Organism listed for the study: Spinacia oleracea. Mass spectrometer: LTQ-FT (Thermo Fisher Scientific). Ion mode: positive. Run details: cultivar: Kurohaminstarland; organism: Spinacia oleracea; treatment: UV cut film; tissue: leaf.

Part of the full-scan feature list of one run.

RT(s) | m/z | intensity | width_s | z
889 | 789.800 | 1.3e4 | 9 | -
889 | 912.231 | 1.3e4 | 20 | -
889 | 425.286 | 9.7e3 | 7 | -
889 | 709.624 | 9.2e3 | 12 | 3
889 | 1105.707 | 8.8e3 | 7 | -
890 | 350.117 | 1.6e4 | 9 | 1
890 | 709.736 | 8.6e3 | 7 | -
892 | 614.275 | 1.6e4 | 16 | -
892 | 552.846 | 9.9e3 | 9 | -
894 | 692.528 | 2.5e4 | 7 | -
894 | 692.779 | 1.6e4 | 7 | -
894 | 566.155 | 1.3e4 | 14 | -
896 | 614.256 | 1.2e4 | 6 | -
896 | 664.203 | 1.2e4 | 7 | -
898 | 552.832 | 1.1e4 | 13 | -
898 | 308.001 | 8.6e3 | 15 | -
902 | 677.293 | 9.2e3 | 10 | -
902 | 698.336 | 8.3e3 | 23 | 1
903 | 552.857 | 2.0e4 | 19 | -
903 | 350.117 | 1.8e4 | 36 | -
903 | 425.277 | 1.4e4 | 17 | -
903 | 502.599 | 1.3e4 | 21 | -
903 | 460.716 | 1.3e4 | 19 | -
903 | 239.773 | 1.2e4 | 10 | -
903 | 921.415 | 1.2e4 | 21 | -
903 | 368.574 | 1.1e4 | 23 | -
905 | 691.070 | 2.2e4 | 15 | -
905 | 614.290 | 2.0e4 | 16 | -
905 | 789.791 | 1.9e4 | 17 | -
905 | 422.160 | 1.5e4 | 10 | -
905 | 552.865 | 1.4e4 | 9 | -
905 | 614.305 | 1.2e4 | 7 | -
905 | 502.605 | 1.0e4 | 12 | -
905 | 460.721 | 8.1e3 | 12 | -
907 | 614.284 | 2.4e4 | 17 | -
907 | 394.900 | 1.6e4 | 17 | -
907 | 1382.095 | 1.3e4 | 15 | -
907 | 1105.688 | 1.3e4 | 19 | -
907 | 425.284 | 1.2e4 | 14 | -
907 | 394.906 | 9.2e3 | 10 | -
907 | 262.792 | 8.8e3 | 7 | -
908 | 691.084 | 2.8e4 | 8 | -
908 | 614.299 | 2.8e4 | 12 | -
908 | 552.873 | 2.5e4 | 12 | -
908 | 394.910 | 2.1e4 | 8 | -
908 | 789.807 | 2.0e4 | 8 | -
908 | 460.728 | 1.8e4 | 5 | -
908 | 1105.714 | 1.8e4 | 15 | -
908 | 502.613 | 1.7e4 | 8 | -
908 | 921.437 | 1.7e4 | 12 | -
908 | 1266.776 | 1.5e4 | 8 | 1
908 | 1382.123 | 1.5e4 | 12 | -
908 | 414.285 | 1.2e4 | 10 | -
908 | 547.250 | 9.5e3 | 7 | -
908 | 752.223 | 9.3e3 | 8 | -
908 | 345.549 | 9.0e3 | 5 | -
908 | 625.276 | 8.0e3 | 14 | -
910 | 664.203 | 9.8e3 | 7 | -
912 | 469.354 | 8.0e3 | 54 | -
914 | 691.052 | 1.7e4 | 32 | -
915 | 614.274 | 1.5e4 | 30 | -
915 | 236.184 | 1.3e4 | 16 | -
915 | 814.313 | 9.3e3 | 7 | -
917 | 814.065 | 9.8e3 | 9 | -
919 | 717.621 | 2.9e4 | 7 | 3
919 | 718.623 | 8.3e3 | 7 | -
919 | 422.160 | 7.9e3 | 7 | -
921 | 789.775 | 1.2e4 | 39 | -
922 | 384.115 | 2.5e4 | 9 | -
924 | 614.265 | 1.5e4 | 19 | -
924 | 552.841 | 1.3e4 | 19 | -
924 | 460.700 | 9.1e3 | 18 | -
924 | 502.584 | 8.9e3 | 17 | -
924 | 425.264 | 8.5e3 | 15 | -
926 | 355.150 | 1.5e4 | 7 | -
928 | 394.892 | 1.0e4 | 32 | -
928 | 541.281 | 9.6e3 | 31 | -
932 | 456.163 | 2.1e4 | 7 | -
932 | 614.249 | 1.4e4 | 5 | -
932 | 691.027 | 1.4e4 | 17 | -
932 | 303.794 | 1.4e4 | 9 | -
932 | 789.740 | 1.2e4 | 5 | -
932 | 552.823 | 1.1e4 | 5 | -
932 | 394.877 | 9.6e3 | 7 | -
932 | 502.570 | 8.8e3 | 7 | -
932 | 921.354 | 8.3e3 | 9 | -
934 | 267.098 | 1.0e4 | 9 | -
937 | 448.229 | 2.0e4 | 7 | -
937 | 691.078 | 1.4e4 | 22 | -
937 | 552.868 | 1.2e4 | 11 | -
937 | 789.799 | 1.1e4 | 13 | -
937 | 425.284 | 9.0e3 | 24 | -
937 | 1382.109 | 8.4e3 | 17 | -
941 | 540.948 | 2.4e4 | 73 | -
941 | 313.138 | 1.9e4 | 13 | -
941 | 516.231 | 8.0e3 | 20 | -
945 | 746.236 | 1.9e4 | 9 | 1
945 | 711.199 | 1.9e4 | 9 | 1
945 | 551.353 | 1.5e4 | 55 | -
945 | 691.090 | 1.3e4 | 9 | -
